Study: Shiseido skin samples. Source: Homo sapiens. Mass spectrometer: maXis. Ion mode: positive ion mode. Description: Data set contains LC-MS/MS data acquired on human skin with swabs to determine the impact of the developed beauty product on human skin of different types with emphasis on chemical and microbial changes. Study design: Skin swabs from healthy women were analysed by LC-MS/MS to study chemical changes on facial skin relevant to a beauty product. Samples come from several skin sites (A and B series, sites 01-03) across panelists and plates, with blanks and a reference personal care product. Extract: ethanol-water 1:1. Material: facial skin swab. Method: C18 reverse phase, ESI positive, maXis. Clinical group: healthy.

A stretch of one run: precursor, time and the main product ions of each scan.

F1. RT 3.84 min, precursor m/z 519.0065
large [>15%] at m/z 133.086 149.103 177.114 223.882 243.152 304.937 395.488 395.653 487.029 489.498 498.529 499.178 499.497 503.921 507.503 510.033 516.498 519.009.

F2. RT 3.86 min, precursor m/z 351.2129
large [>15%] at m/z 351.214.
small [<15%] at m/z 109.097 141.000 174.149 205.124 275.132 275.856 285.099 289.097 290.094 292.148 292.951 294.913 295.201 308.910 325.005 331.206 337.344.

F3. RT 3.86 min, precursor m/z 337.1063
large [>15%] at m/z 335.193 337.107.
small [<15%] at m/z 99.045 143.072 161.142 180.050 233.163 251.145 278.147 283.873 290.902 295.932 297.076 299.924 307.243 308.907 312.935 328.382.

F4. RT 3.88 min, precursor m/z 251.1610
large [>15%] at m/z 234.952 251.163.
small [<15%] at m/z 133.989 137.093 164.068 200.944 204.949 221.925 222.761 222.948 223.071 223.798 230.926 231.843 235.136 241.006 249.146.

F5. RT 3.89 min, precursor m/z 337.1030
large [>15%] at m/z 335.219 337.108.
small [<15%] at m/z 89.058 100.086 168.141 199.077 204.044 247.084 303.197 310.906 319.065 335.184.

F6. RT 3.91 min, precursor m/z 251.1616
large [>15%] at m/z 234.952 251.159.
small [<15%] at m/z 101.063 192.069 205.086 216.940 223.922 230.897 230.928.

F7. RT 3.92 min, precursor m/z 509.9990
large [>15%] at m/z 89.059 133.086 164.108 177.114 339.977 360.953 375.997 381.214 383.896 405.115 424.988 445.659 451.501 471.942 488.007 507.298 507.492 507.756.

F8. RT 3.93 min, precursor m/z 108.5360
large [>15%] at m/z 86.508 90.576 97.513 98.511 99.527 104.154.

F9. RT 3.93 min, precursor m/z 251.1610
large [>15%] at m/z 161.052 198.928 216.928 231.069 234.951 251.161.
small [<15%] at m/z 84.958 187.890 227.961 234.080.

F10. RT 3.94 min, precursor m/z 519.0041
large [>15%] at m/z 133.086 168.981 177.107 236.959 239.149 243.862 309.138 321.920 383.842 498.497 507.499 509.990 519.000.
small [<15%] at m/z 107.074 173.999 185.946 279.114 361.163.

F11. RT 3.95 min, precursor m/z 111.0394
large [>15%] at m/z 87.002 88.023 96.009 100.035 109.038.

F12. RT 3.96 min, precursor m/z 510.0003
large [>15%] at m/z 103.080 127.080 239.926 297.149 337.949 430.852 436.836 448.111 451.483 460.023 464.407 485.200 498.491 498.947 498.984 507.313 507.501 508.003.

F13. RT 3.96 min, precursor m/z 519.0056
large [>15%] at m/z 133.084 229.932 259.153 310.052 436.151 452.835 498.490 507.500.
small [<15%] at m/z 103.083 177.116 235.955 252.055 265.886 320.973 328.210 385.127 387.887 406.082.

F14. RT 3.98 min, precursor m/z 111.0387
large [>15%] at m/z 79.018 90.526 97.032 98.513 99.531 107.519.
small [<15%] at m/z 81.519 87.001 90.786 91.836.

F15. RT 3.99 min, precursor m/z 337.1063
large [>15%] at m/z 335.217 337.107.
small [<15%] at m/z 126.053 151.111 175.113 212.201 212.922 245.139 256.899 272.884 278.919 290.896 299.148 307.148 310.829 317.929 329.383 333.196.

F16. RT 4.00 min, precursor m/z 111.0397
large [>15%] at m/z 88.024 90.525 99.531 108.537.
small [<15%] at m/z 99.069 99.391 105.645.

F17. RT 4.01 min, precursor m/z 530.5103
large [>15%] at m/z 147.102 177.110 221.148 294.826 314.840 341.002 377.848 446.812 461.960 488.962 491.303 498.494 500.225 507.500 510.505 521.247 523.293 528.302.

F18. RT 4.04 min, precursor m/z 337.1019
large [>15%] at m/z 335.184 335.215 337.106.
small [<15%] at m/z 99.000 134.926 148.046 177.038 273.110 305.878 319.263 326.914.

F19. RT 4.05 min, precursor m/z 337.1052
large [>15%] at m/z 337.105.
small [<15%] at m/z 120.079 129.050 140.145 185.129 200.143 233.918 281.894 285.062 297.117 306.335 308.903 321.157 326.158 329.883 335.168 335.209 335.244.

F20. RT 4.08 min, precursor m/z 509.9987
large [>15%] at m/z 89.060 111.079 133.085 150.067 155.093 178.119 196.126 211.090 213.172 238.130 283.182 348.991 383.354 481.250 487.596 498.491 507.505 508.002.

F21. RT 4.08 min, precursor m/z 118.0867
large [>15%] at m/z 118.085.
small [<15%] at m/z 95.840.

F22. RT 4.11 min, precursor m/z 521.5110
large [>15%] at m/z 89.060 107.067 133.088 189.104 238.965 285.159 295.107 335.221 340.162 358.933 394.223 445.807 498.503 507.503 508.006 510.001 516.585 519.286.

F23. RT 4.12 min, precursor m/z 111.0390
large [>15%] at m/z 87.006 88.022 92.952 99.012.

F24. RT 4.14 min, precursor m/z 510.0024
large [>15%] at m/z 95.010 103.076 131.074 133.088 147.104 184.117 206.134 265.142 270.793 402.880 412.715 471.802 483.144 494.409 498.493 500.295 507.291 507.492.

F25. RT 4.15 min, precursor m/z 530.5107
large [>15%] at m/z 103.078 133.094 177.110 191.128 206.150 217.122 235.154 257.087 397.257 398.862 454.952 464.486 482.789 498.504 499.920 507.504 510.029 519.032.

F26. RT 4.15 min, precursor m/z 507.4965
large [>15%] at m/z 117.089 133.084 173.080 177.118 206.127 207.065 210.118 239.151 341.220 343.828 350.183 370.792 424.847 456.075 465.254 498.497 505.279 507.497.

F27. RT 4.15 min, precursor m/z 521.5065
large [>15%] at m/z 103.076 177.125 498.490 507.495 507.996.
small [<15%] at m/z 145.026 161.109 185.079 195.102 223.901 281.026 423.798 439.474 442.506 482.819 506.260 519.286 519.818.

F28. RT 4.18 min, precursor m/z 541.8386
large [>15%] at m/z 103.076 121.060 121.087 173.127 191.124 255.146 383.217 391.207 399.364 408.876 457.283 493.745 498.492 499.000 505.283 507.496 507.999 541.841.

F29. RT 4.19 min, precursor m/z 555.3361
large [>15%] at m/z 103.076 113.057 117.094 125.096 133.091 134.109 197.120 199.093 205.056 235.924 253.169 276.154 410.859 508.526 516.331 519.418 520.640 552.330.

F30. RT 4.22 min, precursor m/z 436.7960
large [>15%] at m/z 103.076 117.089 133.084 147.102 202.120 257.132 262.123 273.222 299.158 323.372 329.192 374.214 388.337 397.818 417.086 433.514 435.011 435.274.

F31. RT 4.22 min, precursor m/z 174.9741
large [>15%] at m/z 114.092 134.061 138.966 151.943 153.090 156.961 164.981.

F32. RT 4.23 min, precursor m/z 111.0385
large [>15%] at m/z 88.023 92.938 97.025 97.869 105.908.
small [<15%] at m/z 76.089 90.947.

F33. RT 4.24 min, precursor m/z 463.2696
large [>15%] at m/z 117.092 133.090 239.127 261.166 285.268 338.889 371.855 374.234 423.997 428.864 446.867 454.858 460.257 463.271.
small [<15%] at m/z 89.063 147.100 427.235 437.117.

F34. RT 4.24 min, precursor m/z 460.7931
large [>15%] at m/z 89.064 117.134 133.085 147.099 202.118 227.100 237.159 273.139 297.179 304.814 310.916 337.223 345.027 415.209 418.418 430.720 459.021 459.270.

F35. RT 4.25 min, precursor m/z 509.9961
large [>15%] at m/z 117.066 137.060 187.121 222.101 227.927 256.860 295.188 309.113 341.851 380.429 445.184 447.127 471.274 498.491 498.653 507.498 507.794 507.997.

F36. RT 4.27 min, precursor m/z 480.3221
large [>15%] at m/z 103.075 147.100 161.140 195.110 231.044 275.145 300.892 327.092 336.678 350.872 362.408 367.870 377.833 383.231 416.495 431.187 433.979 467.114.

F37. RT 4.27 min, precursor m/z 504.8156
large [>15%] at m/z 103.075 117.056 133.084 135.103 147.102 177.115 260.136 268.158 367.163 484.987 503.268.
small [<15%] at m/z 131.065 193.070 194.137 209.138 231.136 316.236 321.024.

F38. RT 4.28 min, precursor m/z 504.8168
large [>15%] at m/z 103.075 121.086 134.092 147.103 161.116 162.124 177.108 195.114 202.118 239.138 316.682 364.849 385.224 387.128 397.819 417.102 447.258 489.139.

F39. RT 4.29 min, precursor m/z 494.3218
large [>15%] at m/z 117.092 133.087 147.103 163.108 165.122 193.106 205.085 207.134 221.121 235.152 396.869 441.133 465.821 474.301 477.267 492.279 492.298 492.786.

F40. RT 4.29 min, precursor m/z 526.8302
large [>15%] at m/z 103.075 104.077 131.111 149.090 151.076 161.119 177.107 184.138 189.043 269.821 315.178 317.008 319.168 417.246 445.151 498.487 524.108 526.831.

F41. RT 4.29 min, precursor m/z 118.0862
large [>15%] at m/z 113.963 118.087.

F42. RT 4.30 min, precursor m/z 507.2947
large [>15%] at m/z 133.087 147.101 395.488 498.493 504.833 505.292 507.299.
small [<15%] at m/z 99.058 117.092 219.136 246.158 287.149 375.868 386.471 437.894 476.777 486.263 498.993.

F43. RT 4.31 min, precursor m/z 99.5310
large [>15%] at m/z 79.015 82.013 97.030.
small [<15%] at m/z 88.864.

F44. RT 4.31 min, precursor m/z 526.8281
large [>15%] at m/z 103.076 133.086 147.103 158.097 175.145 177.113 219.104 233.069 249.907 251.107 257.100 279.178 366.874 382.864 389.857 426.167 447.848 524.371.

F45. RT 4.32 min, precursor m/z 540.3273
large [>15%] at m/z 103.074 133.086 147.105 148.124 177.111 184.124 219.107 237.144 245.901 287.706 355.290 431.275 454.314 463.268 466.789 498.487 507.490 526.998.

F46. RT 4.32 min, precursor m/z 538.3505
large [>15%] at m/z 89.061 103.076 117.090 133.083 147.102 536.319.
small [<15%] at m/z 85.063 175.087 177.113 178.121 251.176 304.307 325.118 327.196 351.205 501.246 501.335 531.957.

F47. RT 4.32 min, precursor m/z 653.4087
large [>15%] at m/z 653.408.
small [<15%] at m/z 90.061 133.087 221.139 239.085 285.046 353.184 359.150 359.244 371.844 403.459 464.856 481.247 556.972 570.810 578.563 617.123 635.281.

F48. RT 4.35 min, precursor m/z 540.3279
large [>15%] at m/z 103.076 133.089 147.100 161.119 177.111 237.084 283.167 306.337 317.209 371.228 402.126 422.820 426.307 465.951 467.856 480.788 517.310 529.612.

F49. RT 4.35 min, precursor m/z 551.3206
large [>15%] at m/z 103.076 113.995 117.090 117.995 129.091 133.091 147.100 227.062 301.181 356.427 443.836 527.495 548.853 549.001 549.299 551.321.
small [<15%] at m/z 179.109 195.108.

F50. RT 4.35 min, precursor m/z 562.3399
large [>15%] at m/z 89.061 103.075 133.085 147.100 160.085 161.127 177.111 199.108 202.116 233.066 239.135 246.139 321.198 385.240 420.161 497.040 503.164 511.427.

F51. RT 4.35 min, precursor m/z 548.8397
large [>15%] at m/z 89.055 131.105 133.085 147.101 163.070 169.110 175.130 215.120 283.162 366.207 386.995 402.384 419.160 471.506 486.808 505.229 538.830 547.246.

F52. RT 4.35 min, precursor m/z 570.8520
large [>15%] at m/z 89.052 133.086 147.103 161.126 193.130 199.101 267.986 273.856 277.095 293.861 356.817 361.361 365.133 365.308 365.936 556.831 568.368 570.851.

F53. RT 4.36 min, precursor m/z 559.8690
large [>15%] at m/z 89.059 103.076 117.089 147.100 155.094 161.127 177.117 239.161 343.317 357.837 381.243 395.279 432.766 473.300 482.331 506.456 521.758 548.016.

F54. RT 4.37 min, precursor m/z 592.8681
large [>15%] at m/z 89.058 101.059 103.078 117.090 147.106 161.125 195.110 204.113 217.126 271.159 279.178 445.933 446.856 466.871 477.264 569.833 590.406 591.318.

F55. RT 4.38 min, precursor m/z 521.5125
large [>15%] at m/z 102.070 103.076 147.110 158.091 210.042 375.197 433.944 441.488 451.534 453.967 464.235 472.955 480.142 498.497 507.499 508.143 510.024 519.330.

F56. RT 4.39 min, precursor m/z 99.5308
large [>15%] at m/z 83.047 88.023.

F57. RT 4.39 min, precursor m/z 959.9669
large [>15%] at m/z 890.581 959.973.
small [<15%] at m/z 237.155 288.166 329.017 385.140 424.126 457.170 465.415 569.717 677.361 699.268 722.392 724.439 731.610 812.678 824.427 949.561.

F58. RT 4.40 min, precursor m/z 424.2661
large [>15%] at m/z 89.059 103.073 133.088 147.098 166.089 166.122 244.129 259.092 264.914 266.112 300.865 330.883 333.226 386.887 391.312 398.113 405.991 407.323.

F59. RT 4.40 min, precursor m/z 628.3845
large [>15%] at m/z 89.062 103.076 117.085 118.040 133.086 147.104 153.074 161.119 178.112 319.175 324.706 350.868 421.246 470.099 505.308 533.285 533.875 626.336.

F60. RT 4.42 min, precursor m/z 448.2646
large [>15%] at m/z 118.085 133.061 133.084 187.120 215.059 223.933 253.921 259.006 374.921 375.212 391.227 394.149 402.173 420.232 421.843 428.857 445.779 448.268.

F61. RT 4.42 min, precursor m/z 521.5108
large [>15%] at m/z 161.119 232.931 261.218 303.160 321.840 331.025 360.835 369.168 395.111 451.487 474.025 483.268 484.259 489.282 498.498 507.498 507.530 508.001.

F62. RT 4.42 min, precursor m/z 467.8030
large [>15%] at m/z 103.076 117.096 129.088 133.086 140.095 147.105 192.134 194.145 231.150 236.884 310.225 369.373 380.376 401.078 465.187 465.274 465.902 466.287.

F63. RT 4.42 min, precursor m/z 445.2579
large [>15%] at m/z 133.085 147.101 158.092 165.114 176.138 191.128 212.103 246.156 272.891 275.163 309.118 329.190 351.841 357.140 374.805 397.231 406.026 445.255.

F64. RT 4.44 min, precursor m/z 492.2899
large [>15%] at m/z 103.075 117.092 147.101 492.292.
small [<15%] at m/z 85.066 87.081 133.085 177.116 202.121 253.165 282.174 317.127 327.879 375.179 433.238 451.469 489.806 490.320.

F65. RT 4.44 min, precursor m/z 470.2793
large [>15%] at m/z 89.060 103.077 133.085 177.115 331.232 468.257 470.277.
small [<15%] at m/z 117.095 178.132 188.099 191.131 205.144 230.137 275.151 394.811 449.241 451.247 468.294.

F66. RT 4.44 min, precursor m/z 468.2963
large [>15%] at m/z 89.061 103.075 117.091 131.068 133.082 162.109 169.116 173.103 182.098 224.126 229.061 264.053 267.091 271.842 297.223 298.852 318.167 407.216.

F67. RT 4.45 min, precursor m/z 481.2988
large [>15%] at m/z 101.061 103.076 133.083 147.102 153.051 177.109 184.113 199.090 221.140 281.202 426.834.
small [<15%] at m/z 89.063 237.092 237.167 265.179 269.171 310.207 429.861.

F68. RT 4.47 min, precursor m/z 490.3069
large [>15%] at m/z 103.077 117.092 133.088 147.103 173.105 175.116 184.123 199.090 209.134 221.136 237.165 246.146 319.189 319.219 363.202 390.703 396.887 467.746.

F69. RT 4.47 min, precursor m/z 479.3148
large [>15%] at m/z 103.076 117.089 133.087 147.100 167.106 173.125 173.962 175.094 183.078 207.057 226.112 243.042 243.898 279.181 323.222 333.823 447.839 477.320.

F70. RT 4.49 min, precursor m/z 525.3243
large [>15%] at m/z 75.068 103.075 117.096 133.081 147.100 161.116 179.130 191.130 195.222 207.149 235.155 239.155 243.112 253.143 253.173 415.259 454.818 523.373.

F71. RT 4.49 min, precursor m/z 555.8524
large [>15%] at m/z 87.040 89.058 103.075 117.099 147.105 161.118 177.111 191.131 201.120 205.143 217.121 224.132 320.883 508.729 555.855.
small [<15%] at m/z 131.032 252.074 469.759.

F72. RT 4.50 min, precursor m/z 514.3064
large [>15%] at m/z 89.060 103.077 117.093 129.090 147.100 165.058 177.110 189.117 304.380 305.150 317.171 327.210 346.112 375.217 429.275 454.805 511.817 514.299.

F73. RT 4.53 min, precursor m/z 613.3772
large [>15%] at m/z 89.061 103.075 117.091 147.103 161.119 611.331.
small [<15%] at m/z 119.093 144.110 148.105 177.113 221.138 239.139 309.184 318.875 365.209 401.240 597.337 610.692.

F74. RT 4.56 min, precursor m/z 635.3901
large [>15%] at m/z 103.075 104.079 117.092 133.088 147.099 161.116 177.108 191.127 202.124 224.134 233.075 235.155 253.164 311.121 361.828 602.392 620.412 633.362.
